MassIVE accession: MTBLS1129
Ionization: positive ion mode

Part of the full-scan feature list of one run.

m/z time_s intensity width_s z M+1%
216.089 5 3.1e3 4 - -
255.003 6 4.6e3 13 - -
230.893 6 3.6e3 2 - -
275.987 7 3.1e3 2 - -
271.916 8 3.7e3 2 - -
126.989 9 3.0e3 14 - -
195.960 9 4.6e3 15 - -
198.188 10 2.1e4 18 - -
220.169 10 3.4e3 5 - -
230.893 10 3.5e3 2 - -
177.953 11 3.6e3 12 - -
220.172 14 3.0e3 3 - -
308.955 14 3.6e3 4 - -
156.040 14 3.2e3 3 - -
272.936 15 4.6e3 6 - -
113.964 16 2.5e4 18 1 4
139.989 16 1.7e4 2 - -
271.920 16 4.3e3 4 - -
98.962 16 4.2e3 2 - -
257.128 16 4.1e3 2 - -
305.152 16 2.5e4 2 - -
297.119 16 2.4e4 2 - -
301.115 16 1.0e4 1 - -
307.145 16 8.0e3 2 - -
322.141 16 7.9e3 2 - -
303.114 16 7.6e3 2 - -
261.140 16 5.8e3 2 - -
299.116 16 5.3e3 2 - -
265.146 17 1.9e4 2 - -
267.146 17 8.3e3 2 - -
146.166 17 1.6e4 2 1 9
112.113 18 2.4e4 3 1 6
204.047 18 1.3e4 1 1 17
293.123 18 4.9e3 2 - -
168.027 18 4.2e3 2 - -
292.982 18 3.6e3 2 - -
100.548 18 1.2e4 2 - -
275.987 18 8.6e3 3 - -
145.009 18 8.0e3 2 - -
277.001 18 6.0e3 1 - -
186.037 18 5.8e3 2 - -
168.567 18 5.5e3 2 - -
126.998 18 5.3e3 2 - -
164.067 18 5.1e3 2 - -
177.572 18 5.1e3 2 - -
159.561 18 3.7e3 2 - -
239.969 18 2.8e4 2 - -
151.036 18 2.7e4 2 1 16
198.941 18 2.3e4 2 - -
124.042 18 1.8e4 2 - -
125.038 18 1.5e4 2 - -
182.964 18 1.1e4 1 - -
200.975 18 9.9e3 1 - -
216.953 18 9.4e3 2 1 17
341.104 18 9.2e3 2 - -
178.122 18 8.0e3 2 2 19
323.094 18 7.2e3 2 1 35
195.995 18 7.1e3 1 - -
300.077 18 5.7e3 2 - -
372.264 18 5.0e3 2 1 30
186.635 18 4.9e3 2 - -
199.613 18 4.8e3 2 2 26
371.961 18 4.1e3 1 - -
327.990 18 4.0e3 1 - -
100.024 18 4.0e3 2 - -
281.947 18 3.8e3 1 - -
73.532 18 3.6e3 2 - -
83.014 18 3.5e3 2 - -
82.537 18 3.3e3 2 - -
342.105 19 8.0e3 1 - -
84.081 19 1.2e4 1 - -
218.154 19 9.5e3 3 - -
408.923 19 1.4e4 1 - -
427.156 19 1.1e4 1 - -
321.037 19 9.5e3 1 - -
592.994 19 7.2e3 1 - -
340.936 19 5.4e3 2 - -
185.116 19 3.6e3 2 - -
531.022 20 2.6e4 1 - -
424.899 20 2.2e4 1 - -
479.009 20 1.6e4 1 - -
440.873 20 1.6e4 1 - -
320.872 20 1.4e4 1 - -
614.981 20 1.1e4 1 - -
492.888 20 1.0e4 1 - -
599.009 20 1.0e4 1 - -
644.839 20 1.0e4 1 - -
696.857 20 8.5e3 1 - -
576.851 20 7.9e3 1 - -
356.910 20 7.8e3 2 - -
666.998 20 6.2e3 1 - -
456.850 20 6.2e3 1 - -
750.959 20 6.0e3 1 - -
306.895 20 5.0e3 1 - -
544.901 20 4.7e3 1 - -
209.049 20 4.7e3 1 - -
372.887 20 4.6e3 1 - -
612.891 20 4.6e3 1 - -
345.029 20 4.5e3 1 - -
189.162 20 3.5e3 1 - -
566.897 20 2.6e4 1 - -
870.799 20 2.6e4 1 - -
498.909 20 2.5e4 1 - -
190.913 20 2.5e4 1 - -
854.824 20 2.2e4 1 - -
223.026 20 2.2e4 1 - -
750.798 20 2.1e4 1 - -
546.832 20 2.1e4 1 - -
614.818 20 2.1e4 1 - -
359.003 20 2.1e4 1 - -
682.807 20 2.0e4 1 - -
106.950 20 1.9e4 1 - -
410.853 20 1.9e4 1 - -
702.872 20 1.9e4 1 - -
216.017 20 1.8e4 2 - -
200.042 20 1.8e4 2 - -
562.970 20 1.8e4 1 - -
326.891 20 1.6e4 1 - -
886.771 20 1.5e4 1 - -
310.915 20 1.4e4 1 - -
922.813 20 1.2e4 1 - -
206.888 20 9.8e3 1 - -
90.977 20 9.1e3 2 - -
494.981 20 8.7e3 1 - -
355.063 20 8.7e3 2 - -
396.877 20 8.4e3 1 - -
838.850 20 8.2e3 1 - -
480.840 20 8.0e3 1 - -
448.894 20 7.4e3 1 - -
630.958 20 6.4e3 1 - -
990.800 20 6.3e3 1 - -
124.923 20 5.7e3 1 - -
698.943 20 5.6e3 1 - -
178.059 20 4.6e3 2 - -
668.832 20 4.5e3 1 - -
294.940 20 4.5e3 1 - -
336.020 20 3.8e3 1 - -
820.785 20 3.4e3 1 - -
223.947 20 1.6e4 1 - -
371.035 20 1.1e4 1 - -
231.991 20 4.0e3 2 - -
207.973 21 2.0e4 1 - -
150.013 21 7.9e3 1 - -
197.102 21 7.5e3 2 - -
239.921 21 7.1e3 2 - -
179.092 21 5.2e3 2 - -
213.077 21 4.6e3 3 - -
228.038 21 1.5e4 1 - -
180.904 21 1.4e4 2 - -
196.879 21 7.0e3 2 - -
164.931 21 1.7e4 2 - -
169.988 21 1.6e4 2 - -
156.079 21 1.6e4 1 - -
110.071 21 1.1e4 1 - -
146.983 21 8.2e3 1 - -
151.048 21 6.1e3 2 - -
332.990 21 5.6e3 4 - -
185.959 21 5.6e3 1 - -
189.137 21 3.5e3 1 - -
260.030 21 3.5e3 2 - -
137.071 21 3.5e3 2 - -
283.020 22 1.9e4 2 - -
326.017 22 1.2e4 1 - -
192.026 22 1.1e4 2 - -
305.003 22 8.4e3 2 - -
274.995 22 7.8e3 3 - -
353.057 22 7.6e3 1 - -
289.948 22 5.5e3 1 - -
152.032 22 5.4e3 2 - -
320.980 22 4.8e3 2 - -
124.999 22 4.6e3 1 - -
238.049 22 4.2e3 2 - -
333.969 22 4.1e3 2 - -
142.949 22 4.0e3 3 - -
341.988 22 3.4e3 2 - -
369.062 22 3.4e3 2 - -
311.986 22 3.2e3 1 - -
241.032 22 2.2e4 2 - -
253.011 22 2.1e4 3 - -
283.024 22 2.0e4 2 - -
148.061 22 1.9e4 2 1 6
381.083 22 1.2e4 2 - -
257.007 22 9.1e3 2 - -
159.079 22 8.2e3 2 - -
84.045 22 5.4e3 2 - -
290.968 22 4.3e3 2 - -
298.995 22 4.0e3 2 - -
221.187 22 1.0e4 2 - -
332.997 22 4.4e3 4 - -
324.051 22 3.5e3 2 - -
113.000 22 2.4e4 2 - -
543.139 22 1.3e4 2 1 19
114.067 22 9.9e3 2 - -
136.049 22 8.0e3 2 - -
129.066 22 5.7e3 2 - -
154.060 22 4.3e3 2 - -
449.081 23 2.7e4 2 1 13
354.080 23 1.1e4 2 - -
146.117 23 1.1e4 2 - -
465.055 23 9.4e3 2 - -
370.055 23 7.4e3 2 - -
471.063 23 6.5e3 1 - -
310.116 23 5.0e3 2 - -
689.220 23 2.1e4 2 - -
292.108 23 1.2e4 3 1 13
227.223 23 5.4e3 3 - -
329.198 23 4.9e3 2 1 23
298.054 23 4.9e3 3 - -
705.195 23 4.8e3 2 - -
487.035 23 3.6e3 2 - -
348.072 23 1.6e4 3 1 12
345.218 23 1.4e4 2 1 18
244.082 23 7.2e3 2 - -
248.168 23 4.5e3 2 - -
358.703 23 3.5e3 2 - -
343.213 23 3.4e3 2 - -
276.123 23 3.0e3 3 - -
160.134 24 2.4e4 2 1 7
125.071 24 1.6e4 2 - -
346.044 24 1.6e4 2 1 12
112.050 24 1.6e4 2 - -
517.271 24 1.5e4 1 1 24
314.088 24 1.2e4 2 - -
188.130 24 9.9e3 2 1 18
324.060 24 9.3e3 2 1 12
259.137 24 7.5e3 2 2 23
361.189 24 7.5e3 2 - -
273.007 24 5.4e3 2 - -
228.081 24 5.0e3 1 - -
363.191 24 4.3e3 2 - -
362.019 24 4.1e3 2 - -
176.126 24 3.8e3 3 - -
368.027 24 3.6e3 2 - -
272.173 24 3.3e3 2 - -
430.239 24 3.3e3 2 - -
539.248 24 3.2e3 1 - -
111.055 24 3.2e3 2 - -
277.103 24 6.3e3 3 - -
139.088 24 5.7e3 2 - -
221.035 24 4.4e3 3 - -
174.149 24 9.3e3 2 - -
405.212 24 5.3e3 2 - -
179.991 24 3.3e3 9 - -
161.981 25 5.8e3 6 1 15
223.965 25 3.5e3 9 - -
207.986 25 3.1e3 5 - -
186.115 25 3.0e3 3 - -
193.931 25 5.1e3 7 - -
131.930 25 3.0e3 9 - -
279.096 25 4.8e3 9 - -
130.527 25 3.8e3 7 - -
185.116 25 3.2e3 2 - -
136.932 26 1.4e4 8 - -
218.154 26 5.5e3 6 - -
249.046 26 3.1e3 7 - -
236.073 26 1.6e4 7 - -
265.026 26 1.4e4 7 1 9
172.957 26 4.1e3 7 - -
218.983 27 7.4e3 6 - -
139.532 27 4.2e3 8 - -
195.970 28 1.6e4 10 - -
232.016 28 4.7e3 4 - -
167.014 29 4.9e3 6 - -
255.006 29 3.6e3 3 - -
236.999 29 3.1e3 3 - -
123.040 30 6.3e3 8 - -
162.008 30 3.5e3 2 - -
159.027 31 4.8e3 4 - -
145.002 31 3.0e3 4 - -
146.029 31 3.7e3 6 - -
169.047 31 3.3e3 6 - -
88.953 31 2.2e4 2 - -
141.002 31 1.5e4 3 - -
77.039 31 1.3e4 1 - -
194.155 31 1.1e4 1 - -
88.022 31 7.3e3 2 - -
125.071 32 1.4e4 3 - -
202.038 32 6.8e3 2 - -
277.103 32 5.8e3 3 - -
160.133 32 4.3e3 2 - -
259.134 32 9.4e3 2 2 22
228.081 32 6.5e3 2 - -
186.112 32 6.0e3 2 - -
235.012 32 5.5e3 2 - -
130.086 32 3.7e3 3 - -
358.699 32 3.1e3 2 - -
112.050 33 2.7e4 2 - -
266.073 33 1.2e4 2 - -
324.058 33 1.2e4 2 - -
346.038 33 9.5e3 2 - -
113.034 33 8.7e3 1 - -
361.184 33 7.6e3 2 - -
173.042 33 6.4e3 1 - -
517.260 33 4.7e3 2 1 22
327.065 33 3.4e3 4 - -
368.991 33 3.3e3 2 - -
258.130 33 3.3e3 3 - -
174.148 33 9.2e3 2 - -
362.007 33 7.4e3 3 1 15
421.045 33 4.6e3 2 1 16
170.012 33 1.6e4 3 - -
237.027 33 1.5e4 2 - -
110.009 33 1.4e4 11 - -
226.961 33 1.2e4 2 - -
152.001 33 1.1e4 2 1 9
278.054 33 1.0e4 2 - -
234.028 33 9.6e3 2 - -
201.006 33 8.8e3 2 - -
459.009 33 4.8e3 2 - -
154.034 33 4.4e3 2 - -
353.012 33 3.6e3 2 - -
172.045 33 3.2e3 2 - -
346.997 34 2.0e4 2 - -
113.963 34 2.0e4 209 1 8
110.975 34 8.6e3 3 - -
154.989 34 7.8e3 155 - -
136.024 34 7.7e3 2 - -
206.033 34 6.9e3 2 - -
309.047 34 6.9e3 2 - -
167.510 34 6.9e3 3 - -
393.001 34 6.6e3 3 - -
158.504 34 6.5e3 3 - -
365.007 34 4.4e3 2 - -
231.082 34 3.7e3 3 - -
229.049 34 3.5e3 2 - -
183.007 34 3.1e3 2 - -
302.970 34 1.2e4 3 - -
320.978 34 4.0e3 3 - -
377.022 34 3.8e3 3 - -
316.990 34 3.3e3 3 - -
134.118 34 2.2e4 3 - -
265.023 34 1.3e4 5 - -
96.044 34 3.3e3 2 - -
150.058 35 2.4e4 2 - -
324.046 35 6.0e3 1 1 15
258.946 35 6.6e3 2 - -
317.981 35 3.2e3 5 - -
137.320 36 1.8e4 2 - -
193.003 36 1.4e4 3 - -
205.021 36 1.2e4 3 - -
272.967 36 9.4e3 3 - -
295.065 36 8.8e3 3 1 13
357.035 36 7.7e3 2 1 18
117.519 36 6.1e3 3 - -
408.999 36 4.6e3 2 - -
311.033 36 4.4e3 2 - -
120.019 36 3.0e3 3 - -
237.989 36 1.4e4 3 - -
374.023 36 5.9e3 2 - -
126.523 36 3.0e3 3 - -
350.957 36 3.0e3 1 - -
367.018 37 3.5e3 3 - -
229.152 38 6.1e3 4 - -
314.935 38 3.2e3 4 - -
290.018 39 2.8e4 4 - -
230.983 39 7.5e3 3 - -
272.007 39 6.6e3 4 - -
460.955 39 4.9e3 3 - -
373.972 39 3.2e3 4 - -
308.027 39 3.1e3 2 - -
215.017 39 2.5e4 3 - -
423.006 39 1.5e4 3 1 11
230.980 39 6.1e3 3 - -
229.155 39 5.5e3 3 - -
145.513 39 5.3e3 3 - -
328.953 39 5.3e3 4 1 10
136.507 39 4.9e3 4 - -
212.008 39 4.4e3 3 2 18
261.008 39 3.6e3 4 1 21
287.979 39 3.6e3 4 - -
444.984 39 3.5e3 3 - -
405.208 40 8.7e3 3 1 19
279.092 40 5.4e3 20 - -
279.096 40 5.1e3 3 - -
383.018 40 4.8e3 3 - -
383.010 40 4.3e3 3 - -
158.154 41 1.6e4 3 1 11
334.113 41 1.1e4 4 1 15
130.050 41 7.1e3 4 - -
374.102 41 5.8e3 5 - -
250.025 41 4.2e3 3 - -
296.029 41 3.8e3 4 - -
236.992 41 2.0e4 4 1 8
136.014 41 1.1e4 1 - -
316.103 41 1.0e4 3 1 15
232.013 41 3.9e3 4 - -
316.100 41 1.0e4 4 1 15
390.071 41 5.6e3 4 1 17
320.944 41 4.1e3 3 - -
449.104 41 3.6e3 4 1 19
223.029 42 6.1e3 2 2 24
255.003 42 5.8e3 3 - -
156.041 42 3.1e3 23 2 18
248.146 42 3.0e3 8 - -
255.000 43 5.1e3 19 - -
139.987 43 3.6e3 53 - -
141.958 44 1.8e4 89 - -
128.951 44 1.3e4 211 - -
102.091 45 3.3e3 6 - -
274.965 45 3.1e3 8 - -
